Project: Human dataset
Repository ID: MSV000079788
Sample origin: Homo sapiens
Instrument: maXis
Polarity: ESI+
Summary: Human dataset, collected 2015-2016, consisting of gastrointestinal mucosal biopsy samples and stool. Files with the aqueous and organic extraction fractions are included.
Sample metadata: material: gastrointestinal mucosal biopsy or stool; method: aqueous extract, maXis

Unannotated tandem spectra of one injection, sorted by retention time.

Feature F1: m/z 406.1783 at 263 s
101.066(10)
110.067(89)
119.044(12)
120.076(30)
135.061(14)
136.071(100)
137.073(20)
166.055(32)
174.087(24)
192.094(37)
193.091(17)
207.117(24)
235.111(44)
236.114(11)
237.114(96)
253.122(13)
257.128(21)
285.124(20)
303.135(59)
304.137(12)
382.172(17)
400.183(23)

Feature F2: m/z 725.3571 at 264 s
110.069(49)
120.076(70)
126.048(50)
129.097(100)
136.069(47)
169.127(56)
175.111(36)
183.107(48)
183.143(71)
187.099(42)
195.106(33)
200.131(74)
201.116(67)
211.099(43)
211.136(74)
228.127(32)
240.126(34)
242.138(31)
325.174(40)
332.131(50)
579.605(51)
667.128(31)

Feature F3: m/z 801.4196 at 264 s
110.066(28)
120.074(55)
127.083(24)
129.097(100)
136.071(28)
159.087(24)
173.122(22)
186.077(28)
186.117(28)
195.107(27)
199.061(29)
199.102(23)
201.115(30)
209.085(27)
213.081(28)
217.074(25)
254.138(23)
275.163(33)
315.126(22)
332.130(71)
424.216(23)
472.207(23)

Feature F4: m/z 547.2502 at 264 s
102.050(29)
120.076(76)
127.080(29)
129.098(100)
141.097(40)
143.113(33)
173.120(35)
187.101(50)
197.085(26)
199.174(35)
200.130(37)
201.113(64)
202.117(26)
213.082(37)
215.131(30)
216.091(26)
217.126(28)
229.112(29)
286.131(29)
312.147(31)
400.239(25)
513.211(25)

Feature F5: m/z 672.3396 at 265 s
129.101(70)
136.074(20)
159.077(48)
185.127(16)
185.163(35)
186.124(29)
187.069(100)
187.106(20)
199.106(18)
201.124(19)
213.086(18)
230.110(18)
247.109(48)
258.106(90)
283.175(81)
343.202(20)
344.146(17)
346.144(22)
371.191(34)
382.245(15)
529.280(40)
565.790(19)

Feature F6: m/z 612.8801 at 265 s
110.070(11)
120.082(6)
129.101(25)
153.018(10)
169.096(11)
169.132(7)
177.054(11)
187.142(9)
213.086(9)
215.101(21)
215.138(100)
216.140(15)
240.135(7)
242.183(6)
286.174(11)
303.084(69)
304.089(15)
310.172(10)
311.175(6)
371.229(7)
585.323(9)
612.880(12)

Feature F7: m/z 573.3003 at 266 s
110.069(24)
120.081(19)
129.102(100)
136.075(32)
141.101(19)
157.134(15)
159.086(28)
173.125(27)
175.116(16)
185.089(20)
191.082(16)
201.121(52)
212.142(16)
213.085(55)
215.139(16)
219.077(15)
229.116(34)
243.136(16)
244.097(20)
306.160(18)
384.262(20)
441.197(33)

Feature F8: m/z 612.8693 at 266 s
102.051(8)
110.068(7)
120.077(8)
129.099(25)
136.072(9)
153.014(14)
169.093(12)
177.050(10)
187.139(6)
201.118(8)
215.099(10)
215.133(100)
228.130(6)
240.126(7)
286.171(9)
303.079(57)
304.080(11)
310.167(7)
341.176(7)
371.223(7)
585.308(6)
612.870(9)

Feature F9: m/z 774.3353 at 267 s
129.098(22)
130.047(14)
136.073(14)
143.078(16)
158.041(19)
159.074(15)
187.104(15)
201.117(14)
213.083(15)
226.113(14)
231.055(41)
273.063(46)
332.128(14)
342.085(16)
360.095(19)
370.083(16)
388.088(100)
389.093(24)
473.177(39)
474.181(15)
501.172(68)
572.208(43)

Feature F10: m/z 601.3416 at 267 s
110.068(11)
120.077(12)
129.099(31)
143.078(11)
157.130(16)
159.090(15)
173.124(14)
185.085(13)
201.119(89)
213.081(16)
226.149(15)
227.097(13)
227.169(11)
229.113(74)
230.114(27)
231.164(19)
256.159(22)
279.128(23)
300.148(100)
301.154(18)
371.184(41)
372.182(17)

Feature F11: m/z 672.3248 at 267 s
120.076(28)
129.097(69)
136.072(26)
159.073(30)
185.155(24)
186.118(54)
187.068(68)
188.070(22)
199.102(38)
201.119(27)
203.059(29)
213.078(52)
227.098(32)
229.114(24)
247.107(45)
258.103(60)
283.169(100)
284.171(23)
332.128(28)
344.138(26)
346.131(28)
529.271(37)

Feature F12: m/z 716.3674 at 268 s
143.077(15)
157.131(15)
169.129(14)
171.110(12)
185.123(34)
229.110(13)
231.056(19)
231.164(17)
256.158(18)
272.154(30)
299.162(38)
316.142(29)
344.138(92)
345.138(13)
373.128(30)
415.173(100)
416.176(17)
419.222(16)
458.215(24)
486.209(76)
487.211(20)
599.291(16)

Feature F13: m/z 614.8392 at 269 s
120.076(35)
127.082(29)
129.098(55)
136.071(84)
155.079(25)
159.088(35)
169.132(34)
173.125(37)
183.108(27)
187.099(25)
187.138(50)
197.121(27)
201.116(100)
203.134(40)
213.079(31)
215.097(28)
215.134(52)
217.131(33)
226.150(42)
268.158(27)
296.189(32)
582.312(28)

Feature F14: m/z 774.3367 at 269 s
110.069(32)
120.077(42)
129.098(55)
130.102(39)
136.071(51)
143.078(34)
155.076(30)
159.087(29)
212.098(33)
215.133(42)
217.072(32)
226.152(30)
227.098(29)
228.128(26)
231.055(38)
272.101(32)
273.068(37)
388.091(94)
430.193(32)
473.177(28)
501.172(100)
572.203(36)

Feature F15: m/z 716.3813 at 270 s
101.070(19)
120.079(18)
143.117(18)
169.132(24)
171.112(19)
185.127(39)
197.126(18)
201.124(19)
231.059(35)
256.162(20)
272.159(52)
299.171(75)
300.166(16)
316.151(21)
344.144(94)
373.135(33)
415.181(71)
416.183(18)
446.235(16)
486.218(100)
487.219(16)
599.299(25)

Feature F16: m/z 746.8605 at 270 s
110.073(20)
129.102(27)
167.076(21)
185.128(31)
185.166(18)
187.106(23)
200.137(16)
201.122(100)
211.145(20)
213.083(17)
229.117(97)
244.088(18)
254.114(17)
256.163(36)
300.154(84)
371.190(71)
372.197(17)
456.279(24)
484.278(20)
487.233(17)
583.340(17)
696.263(18)

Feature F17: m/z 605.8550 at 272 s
127.085(81)
129.101(50)
155.081(100)
155.114(10)
156.081(13)
169.132(18)
197.127(19)
213.086(11)
215.138(10)
217.081(25)
230.149(27)
252.133(33)
301.186(12)
323.206(15)
330.163(22)
395.190(14)
413.202(29)
418.265(17)
498.290(12)
526.285(24)
527.283(10)
544.290(10)

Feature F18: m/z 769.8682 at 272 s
110.070(43)
120.079(39)
129.102(100)
136.074(77)
155.078(32)
159.090(45)
169.133(35)
172.108(36)
175.119(35)
186.095(35)
187.106(69)
189.082(42)
195.079(35)
213.087(57)
215.138(38)
227.101(55)
229.115(53)
231.056(50)
240.137(48)
330.134(52)
332.138(36)
619.302(39)

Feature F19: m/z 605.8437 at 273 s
127.083(96)
128.086(14)
129.099(71)
155.078(100)
156.080(16)
169.128(31)
187.102(14)
197.125(17)
201.119(17)
215.132(13)
217.077(21)
230.144(52)
252.128(33)
284.155(16)
317.208(13)
330.158(22)
413.195(40)
418.256(18)
443.238(11)
498.281(16)
526.273(24)
544.283(12)

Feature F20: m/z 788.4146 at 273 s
169.129(22)
197.123(32)
231.108(15)
242.144(46)
248.133(13)
259.170(17)
272.154(100)
273.158(13)
276.128(18)
299.164(18)
344.187(14)
361.215(16)
370.200(60)
387.157(15)
389.210(19)
419.219(44)
420.222(16)
472.245(34)
489.270(39)
517.266(91)
518.268(27)
788.413(32)

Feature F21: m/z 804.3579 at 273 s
129.100(24)
157.129(19)
185.125(20)
203.061(16)
231.056(40)
250.115(23)
256.159(40)
316.144(28)
344.137(99)
345.144(19)
373.128(39)
381.156(16)
415.172(86)
416.179(28)
458.211(24)
486.207(100)
487.213(23)
571.297(18)
599.289(43)
600.295(23)
696.261(21)
698.358(22)

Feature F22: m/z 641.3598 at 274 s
102.051(20)
110.068(24)
120.076(30)
127.083(100)
129.099(83)
155.078(52)
156.081(20)
167.076(21)
169.129(25)
185.088(23)
187.104(38)
197.122(26)
201.118(33)
215.131(31)
217.077(32)
226.148(26)
227.093(21)
230.145(25)
243.098(20)
252.128(31)
330.160(27)
413.197(32)

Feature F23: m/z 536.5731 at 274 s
104.050(38)
120.079(38)
129.098(100)
157.129(45)
159.088(42)
167.113(28)
181.056(30)
184.067(35)
185.049(39)
185.123(74)
187.105(50)
201.119(57)
213.080(36)
217.072(28)
229.110(49)
231.057(53)
250.117(53)
256.161(57)
298.108(28)
344.135(85)
345.137(31)
486.208(45)

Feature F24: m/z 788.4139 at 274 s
169.130(24)
197.123(29)
231.107(20)
242.144(62)
259.170(23)
272.154(100)
276.127(27)
299.164(19)
342.205(16)
344.190(21)
370.199(57)
371.202(16)
387.156(22)
389.209(18)
419.219(54)
420.220(16)
472.244(27)
489.270(40)
490.273(15)
517.266(81)
518.267(29)
788.413(39)

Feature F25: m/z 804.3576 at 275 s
129.099(19)
143.077(20)
157.129(25)
185.123(30)
185.159(22)
201.117(27)
203.061(19)
231.056(38)
250.114(22)
316.140(20)
344.136(100)
345.138(23)
373.124(24)
415.172(87)
416.172(32)
458.214(20)
468.198(31)
486.208(63)
487.208(25)
582.228(19)
599.291(31)
696.268(22)

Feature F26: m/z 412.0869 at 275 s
120.077(8)
121.079(4)
136.060(6)
144.968(3)
187.075(3)
231.051(14)
242.108(3)
264.109(5)
283.105(3)
287.130(3)
297.142(4)
314.123(100)
315.128(20)
316.130(4)
324.686(5)
332.133(65)
333.136(11)
334.137(5)
362.168(6)
362.680(4)
385.168(4)
385.672(4)

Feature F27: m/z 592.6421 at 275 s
110.067(83)
120.078(31)
129.099(100)
136.070(52)
155.080(31)
157.129(34)
159.087(30)
181.055(27)
187.102(45)
189.082(37)
197.087(27)
201.117(47)
213.081(28)
215.096(43)
217.076(92)
226.149(31)
240.125(33)
243.124(42)
244.088(26)
245.069(41)
258.142(26)
312.109(51)

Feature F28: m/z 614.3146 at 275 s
101.068(23)
110.069(40)
120.079(40)
129.099(100)
130.046(26)
136.071(67)
141.100(25)
147.109(32)
171.114(27)
183.109(35)
185.088(30)
187.103(47)
201.119(53)
207.108(25)
213.082(68)
214.146(22)
215.097(22)
226.148(24)
229.113(27)
266.145(26)
286.140(23)
412.173(22)

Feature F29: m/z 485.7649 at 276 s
110.068(13)
120.078(27)
127.082(16)
129.099(100)
136.072(15)
143.114(12)
155.075(30)
169.128(56)
171.108(27)
187.104(25)
189.081(27)
197.123(16)
215.133(20)
217.078(42)
283.169(15)
284.152(18)
304.154(13)
330.155(17)
372.251(11)
381.201(12)
413.190(15)
482.256(12)

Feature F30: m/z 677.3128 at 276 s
104.052(31)
110.067(36)
120.078(58)
129.098(79)
132.103(44)
136.071(47)
141.098(35)
159.074(35)
159.110(36)
173.123(30)
187.101(31)
197.121(30)
203.133(45)
209.097(65)
212.095(50)
235.101(43)
283.132(32)
308.163(33)
441.186(33)
538.213(39)
669.253(100)
670.251(36)

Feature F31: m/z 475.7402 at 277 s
104.051(30)
110.069(14)
112.083(16)
115.082(13)
120.077(54)
129.099(100)
139.084(13)
166.081(14)
171.105(16)
173.123(37)
181.056(13)
183.145(14)
199.066(15)
201.118(38)
217.074(25)
233.159(14)
240.129(45)
268.167(22)
287.141(17)
299.129(27)
322.176(15)
395.744(18)

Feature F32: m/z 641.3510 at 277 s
102.052(23)
110.068(28)
120.078(40)
129.099(100)
136.072(26)
171.108(19)
181.054(19)
181.090(23)
183.106(21)
185.085(19)
187.102(31)
197.123(31)
199.101(29)
199.173(20)
201.118(51)
213.083(19)
215.134(47)
216.131(20)
217.077(30)
229.148(25)
240.132(20)
602.001(19)

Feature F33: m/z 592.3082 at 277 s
110.068(39)
120.076(30)
129.098(100)
136.072(27)
152.053(19)
159.084(23)
174.089(16)
175.111(31)
187.101(30)
193.098(16)
197.123(17)
201.116(25)
213.082(38)
214.112(18)
215.098(17)
215.131(17)
227.100(18)
229.112(16)
265.112(20)
326.159(19)
343.169(17)
344.131(17)

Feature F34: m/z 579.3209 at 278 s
110.068(35)
120.077(40)
128.105(28)
129.099(100)
132.099(23)
136.073(42)
155.079(27)
159.086(26)
173.123(40)
183.108(29)
186.116(23)
187.066(28)
187.137(40)
201.120(70)
226.115(23)
226.149(56)
233.148(24)
296.188(41)
341.175(61)
357.195(24)
385.202(28)
454.260(28)

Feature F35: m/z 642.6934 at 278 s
110.068(22)
120.077(20)
129.098(100)
159.080(17)
159.113(14)
169.135(14)
171.109(15)
185.088(28)
186.117(32)
187.066(15)
187.140(17)
197.125(16)
201.119(22)
203.134(17)
213.080(15)
215.099(17)
215.133(19)
217.078(17)
226.112(34)
245.072(16)
253.164(18)
528.834(15)

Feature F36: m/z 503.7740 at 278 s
120.077(35)
127.083(35)
129.099(100)
155.077(50)
159.088(28)
169.128(33)
171.105(32)
175.113(21)
183.145(20)
187.100(28)
199.101(18)
215.132(27)
217.077(44)
226.111(19)
227.101(18)
230.142(20)
243.122(22)
266.140(19)
298.134(22)
326.259(26)
330.159(19)
409.740(18)

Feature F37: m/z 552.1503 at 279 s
110.068(9)
120.078(9)
129.099(19)
136.072(10)
155.076(7)
173.122(5)
183.142(7)
186.117(6)
187.100(9)
201.116(7)
217.076(9)
226.112(5)
231.119(5)
235.102(6)
244.160(5)
245.070(5)
314.124(8)
332.132(7)
358.110(54)
359.117(14)
376.121(100)
377.125(16)

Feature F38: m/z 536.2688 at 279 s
104.050(20)
120.077(61)
129.100(18)
132.076(10)
147.108(14)
171.108(14)
181.092(13)
206.094(47)
207.103(13)
230.145(12)
233.159(13)
248.154(29)
251.115(100)
252.117(18)
261.153(11)
279.109(24)
282.138(15)
330.172(11)
349.201(17)
428.240(12)
446.250(59)
447.253(12)

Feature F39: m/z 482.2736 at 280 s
102.052(23)
110.068(23)
116.068(32)
120.077(39)
129.098(100)
130.048(61)
136.074(31)
155.076(28)
161.088(28)
183.113(25)
186.118(37)
199.175(22)
201.119(23)
203.095(26)
209.089(22)
210.156(23)
212.098(42)
214.112(24)
215.133(47)
226.114(23)
253.159(22)
386.170(24)

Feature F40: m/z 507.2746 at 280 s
110.067(24)
115.083(23)
120.077(39)
127.082(52)
129.099(100)
136.073(29)
145.094(22)
153.098(24)
155.079(41)
159.107(43)
165.093(23)
169.127(45)
171.070(27)
187.102(40)
201.098(38)
201.120(42)
217.079(41)
226.147(33)
227.100(22)
229.098(39)
257.188(22)
413.195(25)

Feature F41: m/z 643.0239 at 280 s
102.051(32)
110.069(39)
129.098(83)
136.069(33)
143.113(36)
155.078(32)
159.085(42)
183.142(36)
187.101(46)
198.119(34)
200.135(37)
201.117(100)
213.081(44)
215.094(28)
215.129(27)
222.120(31)
235.107(48)
284.151(46)
314.132(34)
344.140(29)
427.177(34)
441.197(28)

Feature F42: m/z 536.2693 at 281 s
104.050(22)
120.077(73)
129.099(20)
130.062(12)
130.081(11)
147.109(12)
158.092(10)
171.108(11)
181.092(15)
199.102(13)
206.095(50)
207.104(11)
233.159(14)
248.153(29)
251.115(100)
252.118(22)
279.109(18)
282.139(18)
330.171(11)
349.198(12)
446.250(39)
447.252(11)

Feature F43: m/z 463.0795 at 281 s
104.049(2)
120.078(5)
129.097(8)
156.016(4)
158.015(2)
159.087(2)
171.111(3)
181.014(3)
184.012(2)
184.109(2)
185.125(2)
187.064(2)
212.098(2)
224.084(2)
232.045(2)
254.152(2)
287.052(100)
288.053(24)
289.048(40)
290.050(5)
461.225(2)
463.074(5)

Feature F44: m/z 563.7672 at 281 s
110.068(49)
120.078(80)
127.084(50)
129.098(95)
147.107(21)
157.091(23)
158.089(19)
169.128(22)
175.113(31)
187.103(26)
192.070(21)
197.124(28)
201.115(48)
207.106(100)
208.108(19)
209.094(28)
216.129(30)
223.100(36)
234.112(25)
235.101(26)
370.172(22)
459.261(20)

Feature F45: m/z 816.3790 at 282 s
110.069(18)
127.081(17)
129.098(22)
155.077(21)
169.127(17)
172.057(65)
187.102(21)
201.118(25)
211.140(19)
215.130(25)
229.111(21)
241.075(23)
259.086(64)
260.087(17)
301.096(89)
332.133(27)
402.134(19)
430.135(100)
431.133(21)
515.217(23)
543.216(58)
614.255(43)

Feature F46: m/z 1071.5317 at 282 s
136.070(26)
153.099(15)
204.082(20)
211.144(18)
240.092(17)
259.085(20)
280.106(19)
392.188(26)
446.254(45)
448.262(16)
461.205(17)
502.117(17)
511.277(19)
635.365(16)
661.836(16)
680.338(23)
955.456(16)
1033.677(23)
1060.338(15)
1067.511(20)
1069.745(20)
1071.530(100)

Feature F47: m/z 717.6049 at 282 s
102.052(19)
110.069(16)
120.077(26)
129.098(31)
136.072(100)
137.075(15)
157.130(22)
159.086(27)
159.108(13)
183.144(15)
185.126(26)
186.119(17)
187.102(20)
201.118(34)
213.083(31)
249.154(69)
250.156(19)
277.147(95)
278.153(18)
298.205(16)
348.183(64)
461.264(17)

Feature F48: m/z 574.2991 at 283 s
110.068(29)
129.098(49)
130.062(23)
136.074(21)
155.076(24)
155.115(21)
159.088(66)
160.092(23)
166.057(42)
185.084(20)
186.118(46)
187.104(30)
199.103(26)
201.120(24)
209.134(25)
215.133(20)
220.106(32)
227.097(24)
237.129(100)
251.146(25)
350.211(34)
451.257(24)

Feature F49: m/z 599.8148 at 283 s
110.070(24)
120.078(17)
129.099(73)
130.063(19)
136.071(13)
155.080(15)
159.087(28)
169.130(100)
187.102(14)
197.124(28)
201.118(36)
213.079(19)
216.129(39)
227.095(14)
229.113(14)
229.150(67)
230.152(13)
299.133(61)
300.136(38)
312.149(35)
313.150(13)
425.228(18)

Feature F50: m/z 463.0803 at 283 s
102.054(7)
120.077(5)
129.098(42)
159.083(6)
166.085(5)
185.097(6)
186.118(14)
187.141(7)
197.123(6)
209.089(6)
211.141(6)
226.117(8)
253.161(9)
287.051(100)
288.055(16)
289.049(25)
339.200(9)
384.229(6)
386.170(11)
386.238(5)
398.266(5)
427.268(6)

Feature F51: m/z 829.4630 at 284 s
129.098(9)
183.146(11)
211.138(17)
226.112(23)
268.161(10)
279.126(24)
311.201(27)
339.196(40)
346.094(10)
378.193(19)
379.264(12)
407.258(10)
410.265(10)
424.284(26)
438.260(23)
452.276(66)
453.282(18)
506.320(9)
523.350(28)
524.350(11)
551.342(100)
552.348(25)

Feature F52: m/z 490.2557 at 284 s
118.080(17)
120.075(18)
121.078(6)
129.096(37)
136.069(7)
141.097(7)
159.069(10)
159.104(22)
173.120(100)
174.123(12)
201.113(18)
205.108(31)
209.086(8)
226.109(15)
229.117(7)
233.155(14)
244.118(27)
261.146(10)
316.135(7)
373.169(6)
374.168(6)
391.180(9)

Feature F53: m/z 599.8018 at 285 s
115.080(14)
127.081(20)
129.096(79)
136.070(26)
155.074(17)
159.084(28)
169.126(100)
197.119(34)
199.097(15)
201.114(32)
213.075(15)
216.123(29)
229.108(14)
229.143(55)
243.123(19)
286.163(18)
299.122(29)
300.129(38)
312.141(58)
426.222(15)
476.156(19)
599.801(18)

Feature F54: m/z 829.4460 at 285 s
129.096(28)
155.073(17)
183.141(19)
211.136(21)
213.077(20)
226.109(21)
279.120(29)
311.193(42)
339.186(65)
346.090(26)
378.187(17)
407.248(15)
410.256(20)
424.275(38)
438.250(26)
452.267(67)
453.270(15)
459.178(15)
523.336(50)
551.332(100)
552.335(35)
829.443(16)

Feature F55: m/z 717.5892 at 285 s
102.051(18)
110.069(21)
120.076(26)
129.096(54)
136.069(100)
155.072(38)
157.128(23)
159.084(29)
167.074(21)
185.082(19)
185.121(32)
187.097(21)
201.113(29)
213.076(23)
215.089(17)
229.107(22)
229.144(18)
249.148(75)
277.141(50)
284.113(25)
348.176(58)
349.172(24)

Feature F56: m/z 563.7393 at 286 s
110.066(31)
120.075(18)
129.094(9)
136.070(39)
166.054(9)
167.076(9)
192.094(13)
193.090(8)
201.112(8)
207.114(10)
235.107(31)
237.112(100)
238.116(13)
257.131(10)
265.105(16)
283.127(12)
285.120(10)
364.162(10)
382.136(11)
382.162(9)
400.143(19)
497.188(10)

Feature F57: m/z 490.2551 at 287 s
110.067(15)
118.081(15)
120.074(33)
129.096(41)
157.126(16)
159.106(32)
160.112(14)
173.120(100)
174.121(22)
187.098(27)
199.171(16)
201.113(26)
205.108(22)
209.085(15)
226.108(34)
229.144(16)
231.119(15)
244.115(14)
313.142(18)
315.149(17)
316.138(18)
386.165(14)

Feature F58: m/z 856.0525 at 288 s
120.078(18)
129.100(38)
157.127(19)
185.162(21)
187.102(27)
211.140(18)
213.156(18)
231.057(38)
255.142(19)
256.164(24)
343.201(48)
344.140(86)
345.145(27)
373.129(28)
415.174(100)
458.224(32)
459.226(22)
486.211(77)
487.210(23)
585.285(19)
599.294(49)
600.301(21)

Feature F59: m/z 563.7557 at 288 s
110.070(63)
120.078(42)
129.101(51)
136.072(53)
166.059(17)
173.123(26)
183.146(17)
187.105(17)
192.096(20)
197.127(21)
199.101(18)
207.120(17)
209.088(18)
213.084(27)
226.117(20)
235.115(36)
237.120(100)
238.119(22)
257.133(27)
265.114(23)
382.177(18)
497.210(17)

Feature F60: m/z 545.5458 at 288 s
110.069(32)
129.099(77)
130.063(14)
132.078(17)
159.088(100)
166.057(34)
170.057(36)
186.120(39)
199.105(19)
209.136(27)
220.104(31)
223.152(13)
227.098(16)
237.130(94)
238.132(18)
251.146(13)
350.211(37)
352.193(14)
355.172(15)
451.258(26)
471.262(18)
516.308(17)

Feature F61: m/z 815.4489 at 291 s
129.101(28)
136.076(33)
155.080(17)
171.113(16)
185.127(23)
187.109(14)
197.130(17)
201.120(19)
212.149(17)
229.116(21)
344.147(34)
373.135(16)
383.231(15)
415.180(49)
486.217(100)
487.220(30)
532.273(16)
554.285(16)
599.302(55)
600.306(17)
698.367(35)
699.377(23)

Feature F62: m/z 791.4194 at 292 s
110.071(34)
129.101(52)
145.097(16)
159.091(46)
166.059(40)
186.123(28)
199.108(18)
201.123(21)
209.138(27)
213.082(16)
220.107(30)
223.153(19)
227.098(17)
237.133(100)
240.133(23)
251.147(17)
254.145(16)
350.217(27)
352.197(21)
356.141(17)
602.321(20)
659.344(53)

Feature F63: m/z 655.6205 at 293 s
110.070(37)
112.084(16)
120.082(32)
129.101(100)
136.073(46)
147.076(23)
173.093(17)
174.056(16)
185.091(22)
187.068(16)
199.179(16)
201.123(41)
213.086(44)
215.140(18)
218.115(15)
223.154(22)
226.158(17)
227.170(16)
229.118(20)
230.114(37)
251.148(35)
300.152(16)
